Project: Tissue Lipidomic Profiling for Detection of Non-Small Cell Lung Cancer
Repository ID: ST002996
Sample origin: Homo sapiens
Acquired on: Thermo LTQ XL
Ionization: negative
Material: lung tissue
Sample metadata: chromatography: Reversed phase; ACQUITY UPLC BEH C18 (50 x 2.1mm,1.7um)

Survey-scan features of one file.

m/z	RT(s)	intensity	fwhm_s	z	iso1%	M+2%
794.5715	809	1.9e5	27	-	-	-
849.6591	809	1.7e5	10	-	-	-
775.5512	809	1.5e5	27	-	-	-
814.5607	809	1.2e5	43	-	-	-
423.3274	809	1.2e5	22	-	-	-
792.5904	809	1.2e5	7	-	-	-
769.5570	809	1.0e5	37	-	-	-
792.5549	809	9.5e4	13	-	-	-
1166.7805	810	3.4e5	8	1	68	-
636.5945	810	3.0e5	7	-	-	-
920.6797	810	2.6e5	9	1	69	-
927.6784	810	2.6e5	9	1	75	-
714.6269	810	2.5e5	8	-	-	-
654.5836	810	2.4e5	6	-	-	-
874.6334	810	1.9e5	8	-	-	-
810.5297	810	1.9e5	29	-	-	-
799.6680	810	1.8e5	8	-	-	-
701.5353	810	1.4e5	52	-	-	-
627.5611	810	1.4e5	7	-	-	-
731.6170	810	1.3e5	9	-	-	-
877.6812	810	1.3e5	9	-	-	-
840.5742	810	1.2e5	21	-	-	-
1019.7438	810	1.1e5	8	-	-	-
706.5895	810	1.1e5	15	-	-	-
880.6887	810	9.8e4	6	-	-	-
940.6883	810	8.6e4	19	-	-	-
236.1051	810	7.3e4	117	-	-	-
704.5968	810	7.0e4	5	-	-	-
766.5405	812	5.6e5	31	-	-	-
219.0454	812	4.3e5	28	-	-	-
705.5774	812	3.6e5	8	-	-	-
910.5654	812	2.7e5	8	1	73	-
111.0074	812	2.4e5	35	-	-	-
1187.7450	812	1.8e5	9	-	-	-
835.5353	812	1.7e5	24	-	-	-
609.5583	812	1.5e5	27	-	-	-
783.9673	812	1.4e5	11	2	88	-
821.5283	812	1.1e5	16	-	-	-
381.0850	812	1.1e5	5	-	-	-
762.5648	812	6.5e4	10	-	-	-
610.5416	812	5.5e4	9	-	-	-
640.5896	813	4.1e5	9	1	53	-
231.9313	813	3.2e5	33	-	-	-
857.6299	813	1.8e5	6	-	-	-
325.0777	813	1.7e5	33	-	-	-
901.6660	813	1.6e5	9	-	-	-
726.5452	813	1.4e5	37	-	-	-
1186.7346	813	1.1e5	27	-	-	-
992.7250	813	1.1e5	11	-	-	-
688.6258	813	1.0e5	8	-	-	-
308.9842	813	8.3e4	30	-	-	-
1161.7348	813	8.0e4	6	1	84	-
116.9272	813	7.7e4	17	-	-	-
883.6271	813	6.8e4	15	-	-	-
832.6090	814	5.1e5	20	-	-	-
887.5650	814	4.8e5	29	1	52	19
761.6112	814	3.2e5	8	-	-	-
776.5599	814	2.3e5	27	1	44	-
920.6412	814	2.1e5	9	1	51	-
768.5540	814	1.7e5	31	-	-	-
802.5620	814	1.2e5	28	-	-	-
811.5328	814	1.0e5	27	-	-	-
657.5797	814	8.9e4	6	-	-	-
778.6182	815	5.3e5	7	1	61	-
727.6219	815	5.3e5	8	1	44	-
700.6033	815	4.4e5	8	-	-	-
701.6070	815	3.7e5	8	1	45	-
843.5962	815	2.7e5	28	-	-	-
667.6081	815	2.7e5	9	-	-	-
866.5909	815	2.5e5	12	1	55	-
863.5665	815	1.9e5	31	1	82	-
861.5514	815	1.8e5	24	1	50	-
818.5898	815	1.8e5	18	1	52	-
1188.7508	815	1.2e5	9	-	-	-
646.6144	815	1.1e5	9	-	-	-
929.6889	815	9.7e4	10	-	-	-
834.5297	815	8.8e4	32	-	-	-
728.5321	815	8.4e4	25	-	-	-
791.5545	815	6.9e4	8	-	-	-
117.0189	815	6.4e4	31	-	-	-
884.6856	816	5.5e5	10	1	54	16
785.6522	816	5.1e5	7	1	31	-
642.5608	816	4.5e5	7	1	43	42
1004.7276	816	3.9e5	8	1	54	-
700.5297	816	3.9e5	41	-	-	-
694.5962	816	3.1e5	8	-	-	-
786.5293	816	2.4e5	21	1	46	-
812.5453	816	2.1e5	32	1	43	-
838.5614	816	1.9e5	41	1	79	-
836.5425	816	1.7e5	28	1	51	-
734.4974	816	1.6e5	8	-	-	-
836.6521	816	1.6e5	11	-	-	-
862.6672	816	1.6e5	11	1	69	-
837.6471	816	1.5e5	8	-	-	-
882.6234	816	1.4e5	21	-	-	-
1187.8002	816	1.3e5	8	-	-	-
717.5279	816	9.9e4	34	-	-	-
892.6079	816	9.5e4	35	-	-	-
673.4821	816	6.9e4	21	-	-	-
877.7030	818	4.6e5	11	1	61	21
721.6116	818	3.0e5	8	1	42	-
848.6491	818	2.2e5	38	-	-	-
849.6457	818	2.1e5	4	-	-	-
959.5263	818	1.2e5	29	2	101	-
913.5842	818	1.2e5	17	-	-	-
803.6294	818	1.0e5	28	1	64	-
840.6145	818	6.7e4	17	-	-	-
820.6472	819	3.5e5	9	-	-	-
752.6024	819	2.7e5	10	1	58	-
850.6336	819	2.3e5	12	1	59	-
777.6066	819	2.3e5	12	-	-	-
948.7075	819	2.2e5	12	1	45	-
662.6096	819	1.9e5	14	1	53	-
812.6628	819	1.8e5	8	-	-	-
228.0801	819	7.8e4	10	-	-	-
600.5006	819	7.6e4	21	-	-	-
180.9723	819	5.6e4	15	-	-	-
201.0411	819	5.1e4	13	-	-	-
750.5867	820	1.9e5	9	1	57	-
316.7391	820	1.1e5	32	-	-	-
900.6677	820	1.0e5	11	-	-	-
632.5994	820	1.0e5	11	-	-	-
200.0458	820	7.3e4	15	-	-	-
163.0139	820	5.7e4	5	-	-	-
760.5125	822	4.0e5	12	1	36	-
699.5901	822	3.8e5	11	1	33	-
134.8934	822	3.0e5	9	-	-	-
757.6256	822	2.5e5	8	1	53	-
278.0930	822	1.9e5	58	-	-	-
1168.7956	822	1.5e5	8	-	-	-
795.5717	822	1.3e5	32	-	-	-
962.6869	822	1.1e5	7	-	-	-
1103.7329	822	1.1e5	6	-	-	-
764.5065	822	1.0e5	5	-	-	-
265.0564	822	9.6e4	31	-	-	-
307.0670	822	8.1e4	10	-	-	-
764.5802	822	6.9e4	19	-	-	-
174.8601	822	6.2e4	7	-	-	-
698.5863	823	3.9e5	11	-	-	-
725.6061	823	3.8e5	11	1	48	-
776.6033	823	3.3e5	14	-	-	-
672.5716	823	2.3e5	7	1	49	-
880.6662	823	1.7e5	9	-	-	-
812.6188	823	1.4e5	17	-	-	-
299.9192	823	1.3e5	14	-	-	-
907.6846	823	1.2e5	9	-	-	-
1174.7395	823	8.6e4	5	-	-	-
685.5447	823	7.3e4	7	-	-	-
178.8580	823	6.5e4	8	-	-	-
868.6894	824	2.6e5	8	1	56	-
469.0216	824	1.8e5	10	-	-	-
790.9776	824	1.1e5	9	-	-	-
180.8587	824	8.1e4	7	-	-	-
187.0250	824	6.5e4	37	-	-	-
325.1845	824	5.5e4	9	-	-	-
174.0664	824	5.4e4	10	-	-	-
836.6162	825	3.3e5	8	1	46	-
924.5812	825	1.8e5	5	-	-	-
786.6021	825	1.7e5	9	1	59	-
177.8591	825	8.9e4	9	-	-	-
239.0283	825	7.3e4	8	-	-	-
136.8905	825	7.1e4	9	-	-	-
409.0968	825	6.1e4	7	-	-	-
186.0665	825	4.9e4	9	-	-	-
834.6361	827	4.5e5	15	1	70	-
910.6605	827	4.2e5	9	1	62	-
873.7108	827	3.7e5	5	-	-	-
884.6398	827	2.5e5	14	1	67	-
864.6708	827	2.3e5	7	-	-	-
624.5947	827	2.3e5	8	1	50	-
426.1258	827	1.1e5	12	-	-	-
531.1742	827	9.0e4	8	-	-	-
961.0345	827	5.9e4	11	-	-	-
796.6288	828	4.3e5	9	1	40	-
744.6117	828	2.8e5	11	-	-	-
964.7029	828	2.8e5	11	1	50	-
784.6187	828	1.7e5	18	-	-	-
1006.7386	828	1.2e5	11	-	-	-
647.4664	828	7.2e4	34	-	-	-
915.6878	829	4.7e5	6	1	37	-
758.6072	829	3.5e5	7	-	-	-
702.6409	829	3.3e5	9	1	42	-
706.6372	829	2.9e5	7	-	-	-
718.5953	829	2.2e5	7	1	67	-
855.6666	829	1.4e5	18	-	-	-
532.9258	829	1.1e5	219	-	-	-
990.7100	829	8.0e4	8	-	-	-
787.6683	829	7.6e4	9	-	-	-
795.5668	830	1.6e5	10	-	-	-
874.6332	830	1.4e5	6	-	-	-
112.9811	830	9.3e4	9	-	-	-
134.8636	830	7.5e4	13	-	-	-
898.6946	832	4.9e5	18	1	55	-
938.6868	832	4.5e5	9	1	64	-
903.7184	832	2.1e5	8	-	-	-
235.0626	832	2.0e5	9	-	-	-
173.1563	832	1.4e5	10	-	-	-
214.9247	832	1.4e5	9	-	-	-
116.0340	832	1.0e5	16	-	-	-
1042.7755	832	1.0e5	7	-	-	-
917.6507	832	9.0e4	12	-	-	-
117.0182	832	7.3e4	7	-	-	-
173.4073	832	7.2e4	8	-	-	-
109.9982	832	7.2e4	21	-	-	-
876.6801	833	4.0e5	9	1	56	-
722.6320	833	2.2e5	9	-	-	-
1055.7336	833	1.4e5	9	1	61	-
989.6502	833	1.3e5	11	1	65	-
724.6457	833	1.3e5	13	1	56	-
749.6139	833	1.1e5	8	-	-	-
663.5689	833	1.0e5	11	-	-	-
473.2830	833	9.9e4	51	-	-	-
215.1754	833	8.8e4	5	-	-	-
113.0230	833	7.8e4	25	-	-	-
152.0341	833	6.8e4	15	-	-	-
174.0300	833	6.7e4	43	-	-	-
889.6725	834	5.2e5	18	1	39	-
620.5988	834	3.8e5	8	1	55	-
736.6482	834	3.3e5	11	1	46	-
748.5104	834	2.4e5	13	1	54	-
735.6282	834	1.6e5	11	-	-	-
1081.7497	834	1.3e5	11	-	-	-
118.0285	834	6.6e4	9	-	-	-
103.0763	834	6.2e4	5	-	-	-
193.0510	834	4.8e4	14	-	-	-
910.6951	836	2.3e5	7	-	-	-
688.6026	836	1.7e5	10	-	-	-
754.6576	836	1.4e5	11	-	-	-
836.6819	836	1.2e5	10	-	-	-
995.6686	836	8.9e4	10	-	-	-
779.5798	836	8.4e4	14	-	-	-
225.0611	836	7.1e4	19	-	-	-
269.2122	836	6.7e4	12	-	-	-
696.6137	837	5.7e5	7	-	-	-
914.6874	837	5.5e5	15	-	-	-
844.6889	837	5.5e5	8	-	-	-
1183.8145	837	2.3e5	5	1	47	-
904.7153	837	1.7e5	10	1	47	-
1048.7544	837	1.5e5	7	-	-	-
715.6218	837	1.4e5	10	-	-	-
131.0350	837	1.2e5	11	-	-	-
1041.7725	837	1.1e5	12	-	-	-
682.6363	837	9.0e4	12	-	-	-
943.6550	837	8.7e4	10	-	-	-
157.0397	837	6.4e4	8	-	-	-
150.0298	837	5.7e4	8	-	-	-
221.1541	837	5.4e4	12	-	-	-
950.7242	838	1.4e5	18	1	62	-
876.6480	838	1.3e5	7	-	-	-
943.7058	838	1.2e5	24	-	-	-
765.6059	838	8.6e4	6	-	-	-
223.0621	838	8.3e4	99	-	-	-
221.0464	838	7.4e4	52	-	-	-
289.0555	838	5.1e4	13	-	-	-
898.6555	839	3.7e5	14	1	66	26
882.7063	839	1.8e5	10	-	-	-
949.7130	839	1.2e5	8	-	-	-
948.7088	839	1.0e5	7	-	-	-
954.5920	839	8.4e4	10	-	-	-
170.0715	839	7.7e4	93	-	-	-
325.0778	839	6.2e4	9	-	-	-
810.6848	840	1.5e5	9	1	67	-
868.6067	840	1.1e5	11	-	-	-
1105.5768	840	7.2e4	18	-	-	-
222.0417	840	5.2e4	20	-	-	-
690.6415	842	5.3e5	9	1	58	-
848.6608	842	4.0e5	8	-	-	-
847.6629	842	3.9e5	7	-	-	-
938.5960	842	2.6e5	7	1	42	-
888.7161	842	2.3e5	14	1	39	-
902.6881	842	1.6e5	9	-	-	-
895.6258	842	1.4e5	15	-	-	-
1021.7619	842	1.3e5	7	-	-	-
149.0345	842	7.6e4	25	-	-	-
325.1846	842	4.9e4	8	-	-	-
712.6282	843	3.2e5	5	1	29	-
776.5405	843	2.2e5	10	1	35	-
940.7052	843	9.0e4	9	-	-	-
701.5129	843	8.2e4	13	-	-	-
1000.7465	843	7.8e4	5	-	-	-
169.0146	843	6.2e4	9	-	-	-
159.0190	843	5.7e4	69	-	-	-
929.6942	845	4.6e5	10	1	50	21
685.6133	845	4.5e5	9	1	50	24
732.6114	845	2.7e5	7	1	50	-
851.6772	845	1.7e5	12	1	37	-
822.6412	845	1.1e5	10	-	-	-
878.6988	845	1.1e5	11	-	-	-
723.6270	846	3.4e5	12	1	29	-
720.6517	846	3.1e5	8	-	-	-
658.5940	846	2.3e5	7	1	37	-
952.7008	846	1.2e5	6	1	57	-
864.6739	846	1.1e5	6	-	-	-
788.6397	846	1.0e5	7	-	-	-
1007.7344	846	7.9e4	12	-	-	-
177.0297	846	6.4e4	68	-	-	-
944.7183	846	6.4e4	5	-	-	-
738.6629	847	2.3e5	9	1	40	-
648.6263	847	1.6e5	25	1	67	-
183.0667	847	9.7e4	145	-	-	-
1105.0739	847	7.8e4	12	-	-	-
1034.7446	847	7.2e4	7	-	-	-
876.6694	848	2.2e5	5	-	-	-
941.6989	848	2.0e5	10	-	-	-
806.6502	848	8.7e4	9	-	-	-
813.6876	848	6.2e4	5	-	-	-
150.0299	848	5.7e4	9	-	-	-
762.5282	849	5.4e5	9	1	35	-
924.7127	849	5.3e5	7	1	48	27
729.6378	849	3.1e5	10	1	43	-
634.6138	849	2.5e5	9	1	51	-
702.6190	849	2.4e5	9	1	72	-
840.6956	849	8.6e4	7	-	-	-
199.0617	849	8.3e4	60	-	-	-
773.6545	849	7.7e4	7	-	-	-
954.6883	849	7.2e4	7	-	-	-
848.6754	850	4.4e5	9	-	-	-
290.0690	850	1.7e5	28	-	-	-
903.6885	850	1.2e5	13	-	-	-
840.6505	850	1.1e5	15	-	-	-
794.5982	850	1.0e5	5	-	-	-
200.0459	850	6.3e4	65	-	-	-
136.0392	850	5.3e4	7	-	-	-
177.0398	850	5.1e4	10	-	-	-
784.6235	852	5.6e5	9	1	38	-
727.6220	852	4.8e5	8	1	45	-
700.6018	852	4.7e5	9	1	53	-
1057.7499	852	1.7e5	9	1	69	-
864.6500	852	1.3e5	7	1	48	-
792.5383	852	1.3e5	9	1	54	-
794.5527	852	1.3e5	9	1	52	-
189.0410	852	7.0e4	46	-	-	-
198.0666	852	6.5e4	9	-	-	-
147.0300	852	6.4e4	46	-	-	-
161.0095	852	5.8e4	27	-	-	-
226.0365	852	5.7e4	17	-	-	-
159.0554	852	5.7e4	20	-	-	-
976.7380	852	5.2e4	7	-	-	-
814.6336	854	3.4e5	9	1	53	-
758.6095	854	1.3e5	7	-	-	-
984.7432	854	9.6e4	5	-	-	-
817.6490	854	7.9e4	5	-	-	-
174.0664	854	6.5e4	18	-	-	-
181.0624	855	9.1e4	8	-	-	-
886.6553	856	4.7e5	12	1	49	-
341.1264	856	3.2e5	51	-	-	-
704.6572	856	3.1e5	9	1	55	-
786.6373	856	2.0e5	12	1	45	-
812.6537	856	1.8e5	12	1	53	-
266.0882	856	1.1e5	63	-	-	-
181.0782	856	9.5e4	30	-	-	-
340.1299	856	8.0e4	56	-	-	-
175.0614	856	7.2e4	6	-	-	-
369.1210	856	6.1e4	6	-	-	-
160.0143	856	5.5e4	65	-	-	-
709.6554	857	2.1e5	10	-	-	-
776.6374	857	1.8e5	9	-	-	-
836.6539	857	1.7e5	12	1	59	-
108.0190	857	8.3e4	63	-	-	-
1083.7643	857	7.6e4	11	-	-	-
699.6272	858	4.2e5	7	1	42	-
547.1466	858	1.4e5	53	-	-	-
587.5053	858	1.1e5	8	-	-	-
944.7187	858	7.3e4	17	-	-	-
724.9111	858	7.1e4	100	-	-	-
134.8639	858	6.6e4	12	-	-	-
958.6751	858	6.3e4	7	-	-	-
204.9398	858	5.1e4	8	-	-	-
352.9535	858	5.0e4	5	-	-	-
857.6761	859	5.5e5	12	1	30	-
672.6102	859	3.4e5	7	1	42	37
966.7185	859	2.9e5	8	1	47	-
737.6428	859	2.1e5	12	-	-	-
764.5428	859	1.5e5	8	-	-	-
760.5493	859	9.9e4	6	-	-	-
147.0553	859	9.4e4	63	-	-	-
1033.7497	859	8.5e4	15	-	-	-
249.0783	859	4.8e4	12	-	-	-
106.0397	861	1.5e5	173	-	-	-
802.5595	861	1.1e5	10	-	-	-
212.8489	861	5.0e4	17	-	-	-
187.0250	861	5.0e4	12	-	-	-
201.0412	861	4.9e4	11	-	-	-
900.7143	862	4.5e5	10	1	63	-
960.7443	862	2.4e5	10	1	83	-
139.0059	862	2.2e5	51	-	-	-
986.7602	862	1.5e5	12	1	80	-
983.7334	862	9.4e4	11	-	-	-
955.7110	862	8.8e4	9	-	-	-
104.0240	862	8.3e4	60	-	-	-
184.0619	862	7.9e4	9	-	-	-
691.6383	862	6.7e4	5	-	-	-
142.0498	862	6.0e4	42	-	-	-
130.0497	862	5.5e4	64	-	-	-
195.0305	862	5.5e4	25	-	-	-
738.6649	864	3.7e5	11	1	54	-
733.6470	864	2.9e5	10	1	62	-
854.6670	864	2.8e5	12	1	47	-
809.6155	864	2.2e5	9	-	-	-
726.6636	864	2.1e5	8	1	45	-
